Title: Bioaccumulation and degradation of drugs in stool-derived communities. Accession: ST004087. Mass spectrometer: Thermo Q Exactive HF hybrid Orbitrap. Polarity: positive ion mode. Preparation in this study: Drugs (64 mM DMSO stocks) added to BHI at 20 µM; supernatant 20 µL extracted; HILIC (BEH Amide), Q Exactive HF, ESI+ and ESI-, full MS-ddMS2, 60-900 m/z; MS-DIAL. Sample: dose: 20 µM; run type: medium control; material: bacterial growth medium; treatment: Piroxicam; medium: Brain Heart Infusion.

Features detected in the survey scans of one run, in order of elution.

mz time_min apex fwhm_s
390.2025 1.02 3.7e5 7
368.1586 1.02 3.6e5 9
231.1340 1.03 1.8e6 6
373.2447 1.03 5.1e5 8
372.0644 1.03 4.3e5 4
250.9673 1.03 4.2e5 6
309.1442 1.03 3.2e5 7
298.1163 1.04 1.3e6 6
231.9905 1.04 8.0e5 6
223.1077 1.04 6.9e5 6
243.1129 1.04 4.2e5 13
142.0864 1.04 3.5e5 9
277.1184 1.04 1.7e6 5
154.0500 1.04 4.4e5 6
87.1002 1.04 4.2e5 10
375.2604 1.04 3.9e5 6
239.1008 1.04 3.9e5 7
277.0855 1.04 3.5e5 5
140.0707 1.05 2.4e6 16
146.1176 1.05 2.3e6 4
345.1658 1.05 9.4e5 7
465.1071 1.05 5.9e5 3
205.0973 1.05 4.7e5 4
198.0955 1.05 4.1e5 9
127.0868 1.05 3.8e5 11
472.3133 1.05 3.7e5 7
449.2373 1.06 1.6e6 8
139.0503 1.06 1.3e6 4
184.0970 1.06 1.2e6 5
128.1072 1.06 9.6e5 11
212.1281 1.06 8.0e5 9
289.1758 1.06 7.9e5 11
103.1314 1.06 7.4e5 23
217.1184 1.06 7.0e5 8
188.0918 1.06 6.9e5 4
274.1763 1.06 6.4e5 12
299.1604 1.06 4.3e5 7
291.1342 1.06 3.7e5 10
296.1595 1.06 3.6e5 9
374.2287 1.06 3.6e5 17
289.1547 1.06 3.5e5 15
236.1006 1.06 9.9e5 5
228.0868 1.06 6.5e5 7
198.0753 1.06 3.5e5 11
197.0924 1.07 2.8e6 9
245.1497 1.07 2.1e6 9
440.2144 1.07 1.3e6 5
229.0642 1.07 8.0e5 8
522.1649 1.07 4.1e5 3
453.1983 1.08 3.0e6 3
363.0751 1.08 9.8e5 4
473.2607 1.08 4.8e5 9
230.1372 1.08 3.9e5 16
320.0534 1.08 3.4e5 5
322.0486 1.08 3.8e6 5
507.1177 1.08 1.5e6 4
249.0847 1.08 1.3e6 3
138.0914 1.08 8.3e5 16
158.1289 1.08 5.8e5 7
222.0796 1.08 5.3e5 8
268.0728 1.08 5.1e5 6
281.0222 1.08 4.5e5 5
240.1344 1.08 4.4e5 8
185.0710 1.08 3.3e5 8
186.1238 1.09 1.9e6 7
199.1272 1.09 3.2e5 8
163.1231 1.10 3.3e6 7
229.1333 1.10 3.0e6 15
261.0905 1.10 3.0e6 5
460.1806 1.10 8.0e5 5
541.1055 1.10 6.9e5 4
356.0363 1.10 6.7e5 5
283.1290 1.10 5.1e5 7
472.1865 1.10 3.7e5 5
438.1986 1.11 2.2e6 4
492.1179 1.11 8.7e5 4
526.1055 1.11 6.6e5 4
198.1238 1.12 3.7e6 7
234.0850 1.12 3.2e6 7
509.1336 1.12 4.9e5 4
151.0808 1.12 4.0e5 6
648.3274 1.12 3.7e5 13
229.1184 1.13 4.6e6 7
152.0707 1.13 1.5e6 8
84.0448 1.13 7.5e5 9
214.1074 1.13 6.3e5 8
212.0936 1.13 5.7e5 5
213.1003 1.13 5.6e5 7
89.0601 1.13 5.5e5 64
250.0589 1.13 4.8e5 5
176.0918 1.13 1.3e6 4
105.0662 1.13 7.7e5 6
243.1488 1.13 7.3e5 4
198.0874 1.13 5.0e5 6
279.0833 1.13 4.8e5 8
218.1540 1.13 4.2e5 44
190.0975 1.13 3.8e5 10
123.0918 1.14 3.7e6 2
166.0976 1.14 3.2e6 17
247.1112 1.14 2.9e6 10
153.0659 1.14 2.4e6 4
324.0642 1.14 1.4e6 5
253.1182 1.14 9.3e5 14
181.0795 1.14 7.6e5 8
196.1528 1.14 7.4e5 9
207.1241 1.14 7.0e5 43
258.1337 1.14 6.4e5 18
537.5356 1.14 4.5e5 40
281.1077 1.14 4.1e5 13
365.0909 1.14 3.9e5 5
235.0885 1.14 3.7e5 6
158.0813 1.15 4.4e6 5
193.0585 1.15 1.1e6 4
116.1072 1.15 8.8e5 6
494.1339 1.15 6.5e5 5
232.0830 1.15 6.1e5 9
423.1989 1.15 7.8e5 5
136.0428 1.15 6.7e5 6
404.1543 1.15 5.7e5 4
264.0747 1.15 3.5e5 7
129.0660 1.16 1.1e6 7
233.1132 1.16 9.0e5 16
271.1765 1.16 5.9e5 8
445.1808 1.16 5.2e5 5
60.0450 1.17 2.8e6 9
251.1755 1.17 5.8e5 13
117.0661 1.17 4.6e5 5
248.1008 1.17 2.0e6 7
307.0489 1.17 1.1e6 5
283.0514 1.17 9.1e5 7
477.1182 1.17 8.3e5 4
72.0449 1.17 5.3e5 6
371.2290 1.17 4.0e5 13
100.0396 1.18 1.6e6 5
312.0278 1.18 1.2e6 5
213.0872 1.18 7.2e5 5
487.2303 1.18 5.9e5 3
553.2983 1.18 3.5e5 5
173.1075 1.18 3.3e5 11
267.0775 1.19 3.7e6 7
215.1179 1.19 1.9e6 7
328.9155 1.19 4.5e5 16
282.1197 1.20 4.6e6 9
250.1163 1.20 8.7e5 8
150.1107 1.20 8.5e5 7
200.9958 1.20 7.2e5 39
124.0951 1.20 7.0e5 7
61.2732 1.20 6.4e5 8
303.1485 1.20 5.2e5 6
509.2122 1.20 4.5e5 5
61.2742 1.20 4.4e5 8
227.0850 1.20 4.1e5 5
298.1163 1.21 4.2e6 9
260.1058 1.21 1.3e6 9
182.0925 1.21 3.3e5 7
263.1238 1.22 1.4e6 13
314.0901 1.22 9.4e5 9
273.1921 1.22 3.4e5 8
314.1710 1.22 3.4e5 7
293.1132 1.22 2.5e6 6
156.1133 1.22 1.0e6 9
177.1387 1.22 7.4e5 9
278.1864 1.22 4.7e5 10
281.1860 1.22 3.7e5 7
139.1230 1.23 1.2e6 8
376.0591 1.23 5.3e5 7
111.0919 1.24 4.7e6 8
214.1338 1.24 7.4e5 10
222.0874 1.24 6.9e5 9
231.0799 1.24 5.9e5 7
156.1384 1.24 3.9e5 19
321.1922 1.24 1.3e6 7
206.0561 1.24 6.0e5 5
565.5668 1.24 3.8e5 28
210.1238 1.24 3.2e5 14
301.1296 1.25 4.3e6 9
211.1078 1.25 1.9e6 11
299.1198 1.25 6.9e5 9
295.1111 1.25 6.8e5 8
69.0328 1.25 4.8e5 8
323.1117 1.25 3.7e5 11
69.0340 1.25 3.5e5 7
333.2021 1.25 3.2e5 9
573.2434 1.26 4.1e5 6
242.0222 1.27 3.9e5 5
342.2025 1.28 4.1e6 16
166.0864 1.28 3.9e6 12
120.0810 1.28 2.4e6 10
169.0584 1.28 1.9e6 5
231.1340 1.28 1.6e6 9
127.0391 1.28 1.5e6 8
311.0737 1.28 7.8e5 9
302.1331 1.28 7.4e5 8
229.1382 1.28 6.9e5 5
259.1289 1.28 6.6e5 8
239.1754 1.28 6.1e5 12
260.1122 1.28 5.7e5 5
182.1540 1.28 3.5e5 11
160.0970 1.28 3.3e5 8
329.0053 1.28 3.1e5 56
230.1024 1.28 1.7e6 44
446.1958 1.28 1.3e6 14
184.1161 1.28 7.9e5 12
239.1390 1.28 7.5e5 11
146.0812 1.28 4.2e5 9
616.3339 1.28 3.3e5 11
159.0765 1.28 3.2e5 12
156.0656 1.30 3.4e5 10
223.1441 1.30 1.6e6 12
195.1129 1.30 1.2e6 6
263.1060 1.30 4.6e5 9
60.0450 1.31 2.7e6 2
241.1547 1.31 2.0e6 8
181.1336 1.31 1.6e6 14
227.0113 1.31 5.0e5 5
168.0478 1.31 4.2e5 7
140.0529 1.31 4.1e5 5
102.0553 1.31 3.9e5 17
170.1540 1.31 3.5e5 12
132.0657 1.32 1.1e6 7
344.0542 1.32 3.6e5 5
216.9058 1.32 3.4e5 6
218.9038 1.33 3.2e5 9
224.0918 1.34 6.3e5 10
144.0656 1.34 5.6e5 8
201.1023 1.35 1.9e6 8
316.1867 1.35 1.3e6 20
125.1075 1.35 8.6e5 7
159.0917 1.35 5.6e5 8
228.0848 1.35 3.8e5 13
201.1234 1.36 1.7e6 10
223.1078 1.36 3.7e5 9
60.0450 1.37 2.9e6 5
364.1850 1.37 6.3e5 8
190.1075 1.37 1.7e6 7
136.0619 1.37 1.0e6 8
251.1028 1.37 8.1e5 7
338.1690 1.37 4.5e5 10
288.1960 1.37 3.5e5 7
252.1093 1.38 4.4e6 7
161.0922 1.38 2.8e6 5
257.1133 1.38 5.9e5 7
286.1762 1.38 4.4e5 15
143.0816 1.38 4.0e5 10
72.0813 1.39 2.0e6 53
322.0486 1.39 1.4e6 6
197.0922 1.39 1.1e6 7
397.2448 1.39 8.7e5 8
249.0845 1.39 7.9e5 4
115.0868 1.39 7.8e5 6
169.1336 1.39 7.1e5 9
184.0969 1.39 6.4e5 9
507.1176 1.39 6.2e5 5
180.0880 1.39 5.0e5 8
149.0234 1.39 3.7e5 62
235.0882 1.39 6.3e5 7
255.1339 1.39 4.3e5 11
253.1912 1.39 4.2e5 13
74.0969 1.41 4.5e6 4
449.2373 1.41 1.1e6 8
172.0969 1.41 6.9e5 16
127.0613 1.41 5.5e5 3
273.1598 1.41 4.8e5 16
492.1179 1.42 8.7e5 5
84.0448 1.42 4.5e5 11
246.1125 1.43 1.2e6 9
254.1025 1.43 3.5e5 4
316.1293 1.44 1.5e6 7
213.1003 1.44 6.8e5 7
413.2396 1.44 1.9e6 11
215.1025 1.44 1.6e6 15
250.0589 1.44 7.0e5 7
390.2023 1.44 4.4e5 8
127.0615 1.45 7.8e5 4
142.0976 1.45 7.6e5 7
232.1189 1.45 3.8e5 15
125.0711 1.46 4.4e6 37
128.0820 1.46 3.1e6 7
60.0450 1.46 2.9e6 6
194.1541 1.46 1.7e6 70
435.2216 1.46 1.4e6 8
225.1598 1.46 1.2e6 10
193.1336 1.46 9.8e5 11
110.0352 1.46 9.2e5 7
263.1504 1.46 4.7e5 18
445.1807 1.46 4.1e5 6
453.2709 1.46 3.2e5 22
312.0277 1.46 1.1e6 7
186.0761 1.46 6.2e5 12
240.0843 1.46 5.5e5 5
417.1414 1.46 4.8e5 4
299.0326 1.46 4.3e5 7
430.2666 1.47 5.7e5 10
218.1024 1.48 4.3e6 5
395.1595 1.48 5.7e5 5
222.0873 1.48 4.9e5 10
81.0175 1.48 1.6e6 17
200.0918 1.48 1.3e6 14
267.0775 1.48 1.1e6 9
222.0198 1.48 9.0e5 9
202.1802 1.48 3.9e5 19
206.0458 1.49 1.9e6 7
228.1959 1.49 3.3e5 45
307.1500 1.50 5.5e5 10
178.0975 1.50 1.4e6 9
248.1024 1.50 1.1e6 10
127.0391 1.50 1.0e6 9
74.0969 1.51 4.0e6 3
104.1073 1.51 2.8e6 4
312.1343 1.51 1.9e6 11
572.3081 1.52 6.5e5 9
60.0450 1.53 3.0e6 2
198.0874 1.53 7.1e5 7
338.3418 1.53 4.7e5 28
186.0597 1.53 1.4e6 8
229.1222 1.53 8.6e5 5
218.0847 1.53 7.9e5 11
181.0608 1.54 1.0e6 7
287.1636 1.54 5.4e5 5
118.1229 1.55 1.7e6 7
104.1073 1.55 4.1e6 3
130.0864 1.55 4.0e6 9
267.1453 1.55 3.1e6 9
154.0863 1.55 2.9e6 9
290.1534 1.55 1.9e6 6
181.0972 1.55 1.7e6 8
142.1227 1.55 1.2e6 11
71.0861 1.55 4.8e5 7
61.2732 1.55 4.3e5 7
428.1522 1.55 3.4e5 5
191.0485 1.56 2.9e6 5
154.0975 1.56 1.9e6 5
145.0761 1.56 1.4e6 6
332.2003 1.56 1.1e6 4
144.1020 1.56 9.5e5 10
130.1228 1.56 8.4e5 7
426.1905 1.56 8.1e5 5
150.0914 1.56 7.4e5 15
248.1128 1.56 5.4e5 9
305.1528 1.56 5.4e5 3
558.2924 1.56 4.6e5 7
134.0966 1.56 4.4e5 7
273.1236 1.56 3.7e5 7
269.1609 1.56 3.7e5 5
235.1079 1.56 3.6e5 6
230.0482 1.57 1.5e6 5
366.1848 1.57 8.0e5 4
433.1752 1.57 3.8e5 4
174.0761 1.57 3.4e5 7
313.2233 1.57 3.3e5 2
169.0972 1.57 3.3e5 25
74.0969 1.58 4.1e6 5
121.0762 1.58 1.8e6 5
98.0968 1.58 1.4e6 7
623.3403 1.58 6.1e5 7
323.1241 1.58 3.2e5 7
201.9910 1.58 3.2e5 17
319.1184 1.59 3.9e6 3
79.0238 1.59 4.4e5 5
237.1598 1.59 1.4e6 9
380.1500 1.59 1.3e6 3
101.1076 1.59 1.2e6 7
230.1400 1.59 5.7e5 30
361.1733 1.59 5.0e5 3
192.1496 1.59 3.5e5 7
94.0655 1.60 4.4e6 5
148.0969 1.60 3.4e6 9
211.1077 1.60 2.1e6 4
138.0914 1.60 8.6e5 9
225.1234 1.60 8.4e5 24
257.1284 1.60 8.0e5 7
259.1441 1.60 7.5e5 12
185.0921 1.60 5.3e5 9
224.9958 1.60 4.6e5 8
141.1023 1.61 2.6e6 6
140.0819 1.61 2.0e6 5
417.0954 1.61 7.0e5 5
228.1343 1.61 5.9e5 7
215.9955 1.61 5.4e5 4
373.2447 1.61 5.3e5 6
256.1181 1.61 3.6e5 9
463.2413 1.61 1.8e6 4
195.1493 1.61 1.5e6 7
209.1285 1.61 1.0e6 9
374.1744 1.61 8.3e5 4
204.0867 1.62 5.4e5 9
439.2552 1.62 4.5e5 10
350.1692 1.62 4.3e5 7
250.1287 1.62 3.9e5 9
570.3134 1.63 1.1e6 4
136.5074 1.63 6.7e5 3
135.6184 1.63 6.3e5 2
539.1801 1.63 6.1e5 5
287.0696 1.63 5.1e5 5
345.2134 1.63 4.6e5 4
243.1192 1.63 4.3e5 6
592.2952 1.63 3.8e5 4
507.2428 1.64 1.2e6 4
338.0799 1.64 1.2e6 7
315.1452 1.64 1.2e6 7
